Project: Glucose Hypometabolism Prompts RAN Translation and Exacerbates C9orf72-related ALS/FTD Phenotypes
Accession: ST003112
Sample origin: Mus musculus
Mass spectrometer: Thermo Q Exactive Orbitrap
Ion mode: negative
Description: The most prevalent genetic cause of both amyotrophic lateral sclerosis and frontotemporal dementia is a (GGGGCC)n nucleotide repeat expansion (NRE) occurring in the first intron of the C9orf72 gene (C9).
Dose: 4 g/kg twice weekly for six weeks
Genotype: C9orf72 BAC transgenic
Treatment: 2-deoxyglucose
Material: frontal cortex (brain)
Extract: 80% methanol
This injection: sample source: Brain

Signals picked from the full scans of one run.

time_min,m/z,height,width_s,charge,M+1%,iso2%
9.85,131.066,1.4e6,5,-,-,-
9.87,89.024,1.4e7,10,-,-,-
9.87,139.984,1.5e6,13,1,5,8
9.87,142.998,1.3e6,14,1,5,-
9.87,126.031,5.6e5,34,1,5,-
9.87,208.986,4.8e5,37,-,-,-
9.89,173.009,2.6e6,19,1,7,1
9.89,292.067,2.4e6,11,1,12,-
9.89,309.094,5.7e5,11,1,15,4
9.91,118.051,2.3e7,11,1,5,1
9.91,310.078,3.9e6,11,1,12,2
9.91,298.114,7.3e5,10,1,10,-
9.93,99.009,7.6e5,30,1,4,-
9.95,129.019,2.9e6,54,-,-,-
9.95,130.087,7.0e5,61,-,-,-
9.97,154.062,3.0e6,19,1,7,-
9.97,226.996,2.0e6,24,-,-,-
9.97,292.016,1.6e6,10,-,-,-
9.97,228.993,7.0e5,24,1,6,-
9.97,236.005,5.1e5,28,1,9,-
9.99,254.015,1.7e6,23,1,7,2
9.99,131.046,5.3e5,12,-,-,-
9.99,174.041,5.0e5,21,-,-,-
10.05,135.030,1.9e7,11,1,4,-
10.07,327.057,2.3e6,10,1,12,2
10.07,308.995,1.1e6,11,-,-,-
10.11,89.024,1.2e7,20,-,-,-
10.13,287.052,1.9e6,12,1,11,2
10.13,172.958,1.1e6,17,-,-,-
10.15,245.043,5.4e6,10,1,7,2
10.15,209.030,8.6e5,27,1,7,-
10.15,117.019,7.4e5,50,-,-,-
10.15,111.020,5.9e5,21,1,6,-
10.15,189.004,4.8e5,17,1,8,6
10.22,297.972,1.4e6,6,-,-,-
10.22,319.027,5.1e5,6,-,-,-
10.24,337.089,8.9e5,12,1,13,-
10.24,142.998,5.2e5,22,-,-,-
10.26,155.002,3.2e6,37,-,-,-
10.26,177.040,2.6e6,497,-,-,-
10.28,102.056,6.7e6,5,-,-,-
10.28,119.035,6.2e6,519,-,-,-
10.28,128.035,3.4e6,66,-,-,-
10.28,145.054,6.1e5,12,-,-,-
10.28,167.021,6.0e5,12,1,7,-
10.29,319.078,8.9e5,13,1,13,-
10.29,227.065,4.5e5,13,1,11,-
10.29,292.036,4.3e5,9,-,-,-
10.31,124.013,1.4e6,12,-,-,-
10.31,123.970,5.8e5,6,-,-,-
10.33,145.062,1.5e8,12,1,6,1
10.33,127.051,4.2e6,12,1,6,-
10.33,291.131,9.1e5,8,1,15,-
10.33,124.001,7.0e5,8,-,-,-
10.33,124.014,4.8e5,12,-,-,-
10.35,270.076,2.6e6,12,1,9,6
10.35,125.007,2.2e6,13,-,-,-
10.35,146.059,1.1e6,12,1,8,-
10.37,124.007,2.9e8,13,1,0,5
10.37,125.010,6.4e6,13,-,-,-
10.37,499.051,4.3e6,8,1,10,17
10.37,271.004,9.5e5,24,-,-,-
10.37,874.095,4.9e5,11,1,35,33
10.37,374.036,4.6e5,9,-,-,-
10.37,145.069,4.5e5,12,-,-,-
10.39,249.022,3.3e7,11,1,4,9
10.39,102.056,2.6e7,12,1,4,1
10.39,624.066,1.7e6,8,1,16,19
10.39,79.957,9.7e5,12,-,-,-
10.39,749.080,9.3e5,8,1,22,24
10.41,124.003,1.8e6,11,-,-,-
10.41,298.024,1.3e6,24,-,-,-
10.41,124.043,1.2e6,5,-,-,-
10.41,125.004,9.4e5,12,-,-,-
10.41,123.970,4.7e5,7,-,-,-
10.43,124.003,1.9e6,6,-,-,-
10.43,165.040,1.2e6,21,1,5,-
10.45,88.004,6.2e5,160,-,-,-
10.45,116.072,5.2e5,77,1,8,-
10.47,155.002,3.0e6,44,-,-,-
10.49,433.113,1.6e6,11,1,14,4
10.49,130.087,7.5e5,51,1,8,-
10.51,308.099,3.8e6,11,1,13,2
10.51,126.011,6.8e5,7,-,-,-
10.53,74.025,8.2e5,4,-,-,-
10.53,123.902,5.1e5,76,-,-,-
10.53,142.998,4.3e5,5,-,-,-
10.57,316.034,2.9e6,26,1,8,4
10.59,74.025,2.6e6,5,1,3,-
10.61,89.024,1.0e7,13,-,-,-
10.61,297.972,1.7e6,12,-,-,-
10.63,131.046,4.0e6,11,1,5,1
10.63,141.017,2.0e6,25,-,-,-
10.63,172.958,6.3e5,14,-,-,-
10.63,88.004,6.1e5,19,-,-,-
10.65,225.099,2.8e6,13,1,10,-
10.65,350.114,8.2e5,8,1,12,4
10.65,236.005,5.3e5,16,1,7,-
10.67,254.015,2.0e6,14,-,-,-
10.67,371.083,7.0e5,7,1,14,-
10.69,179.056,4.9e6,13,1,7,1
10.69,406.075,7.2e5,6,1,11,-
10.71,104.035,4.5e6,5,-,-,-
10.71,195.051,1.2e6,10,1,7,-
10.71,296.062,5.2e5,11,1,10,-
10.73,214.049,1.7e7,12,1,6,1
10.77,96.970,5.3e6,5,-,-,-
10.77,98.967,1.5e6,4,-,-,-
10.79,185.012,6.8e5,13,-,-,-
10.79,454.171,4.8e5,7,1,14,-
10.81,208.935,3.9e6,10,-,-,-
10.81,210.932,1.7e6,10,-,-,-
10.81,130.957,7.4e5,4,-,-,-
10.81,364.130,4.7e5,8,-,-,-
10.83,104.035,1.5e7,7,1,4,1
10.83,239.115,7.3e6,8,1,11,1
10.83,174.088,1.7e6,7,1,7,-
10.83,165.040,1.5e6,11,1,5,-
10.83,154.062,8.8e5,10,1,7,-
10.83,377.085,4.6e5,10,1,12,30
10.83,131.082,4.3e5,7,-,-,-
10.85,226.996,6.2e7,12,1,7,34
10.85,96.970,9.0e6,5,1,1,39
10.85,208.986,7.2e6,14,1,7,34
10.85,173.009,6.3e6,12,1,7,1
10.85,129.019,4.4e6,31,1,6,-
10.85,192.034,3.3e6,11,1,6,5
10.85,142.998,2.3e6,16,1,6,-
10.85,99.009,1.9e6,12,1,5,-
10.85,111.009,1.5e6,13,1,6,-
10.85,318.076,1.1e6,8,-,-,-
10.85,170.833,1.0e6,8,-,-,-
10.85,348.087,7.9e5,8,1,16,-
10.85,168.836,6.0e5,8,-,-,-
10.85,85.029,5.2e5,14,-,-,-
10.87,191.020,7.3e6,31,1,7,-
10.87,147.030,4.1e6,31,1,6,1
10.87,226.012,4.0e6,12,1,8,34
10.87,145.014,1.6e6,14,1,5,-
10.87,132.868,1.3e6,16,-,-,-
10.87,134.865,8.1e5,16,-,-,-
10.87,112.988,7.7e5,8,-,-,-
10.87,114.056,7.0e5,11,1,5,-
10.87,161.009,5.3e5,14,1,7,-
10.89,189.004,1.1e6,19,1,7,4
10.89,87.009,7.7e5,47,-,-,-
10.89,88.004,6.8e5,5,-,-,-
10.91,89.024,1.0e7,11,-,-,-
10.91,96.970,9.8e6,10,1,1,36
10.91,112.986,7.1e5,49,-,-,-
10.95,424.033,7.0e5,10,1,14,-
10.97,346.056,3.9e7,11,1,11,2
10.97,218.035,4.4e6,10,1,6,33
10.97,693.119,2.0e6,8,1,26,6
10.97,538.083,9.5e5,10,1,17,5
10.97,383.047,5.0e5,23,1,11,-
10.99,168.043,5.1e6,11,1,4,-
10.99,529.122,9.7e5,10,1,14,-
11.03,242.080,7.3e6,13,1,8,1
11.07,270.946,3.0e6,12,1,7,100
11.09,89.024,8.9e6,6,-,-,-
11.09,141.017,1.5e6,26,-,-,-
11.09,88.004,7.5e5,18,-,-,-
11.11,653.139,1.2e6,10,1,25,7
11.11,386.003,5.3e5,8,1,13,99
11.11,142.999,5.0e5,25,-,-,-
11.13,134.047,4.7e5,584,-,-,-
11.17,306.076,6.0e7,13,1,11,4
11.17,613.160,1.6e6,11,1,25,9
11.17,328.058,6.0e5,15,1,11,-
11.23,254.951,6.1e5,8,1,9,105
11.23,299.038,4.8e5,11,1,17,9
11.25,130.087,6.8e5,23,-,-,-
11.27,89.024,7.6e6,14,-,-,-
11.29,375.037,9.6e5,20,1,15,-
11.29,365.036,8.7e5,22,1,19,-
11.29,338.073,7.8e5,13,1,15,-
11.33,146.051,1.4e6,13,-,-,-
11.33,145.999,9.6e5,7,-,-,-
11.33,190.035,6.4e5,18,-,-,-
11.35,253.002,1.2e6,18,1,4,-
11.35,315.081,1.0e6,11,1,12,-
11.35,87.009,7.6e5,5,-,-,-
11.35,168.028,4.8e5,15,-,-,-
11.37,175.025,2.8e8,16,1,7,1
11.37,146.046,2.7e8,12,1,0,1
11.37,359.042,2.0e7,14,1,14,3
11.37,147.049,1.5e7,12,1,2,1
11.37,174.017,5.0e6,25,-,-,-
11.37,102.056,4.8e6,12,1,5,-
11.37,115.004,3.1e6,18,-,-,-
11.37,322.078,1.7e6,12,1,13,3
11.37,350.049,6.5e5,16,-,-,-
11.37,375.002,5.8e5,8,1,8,-
11.37,228.049,5.1e5,15,-,-,-
11.39,128.035,1.6e7,18,1,5,1
11.39,358.046,5.2e6,14,-,-,-
11.39,155.002,2.3e6,34,-,-,-
11.41,351.057,2.2e7,13,1,14,3
11.41,175.033,2.0e6,14,-,-,-
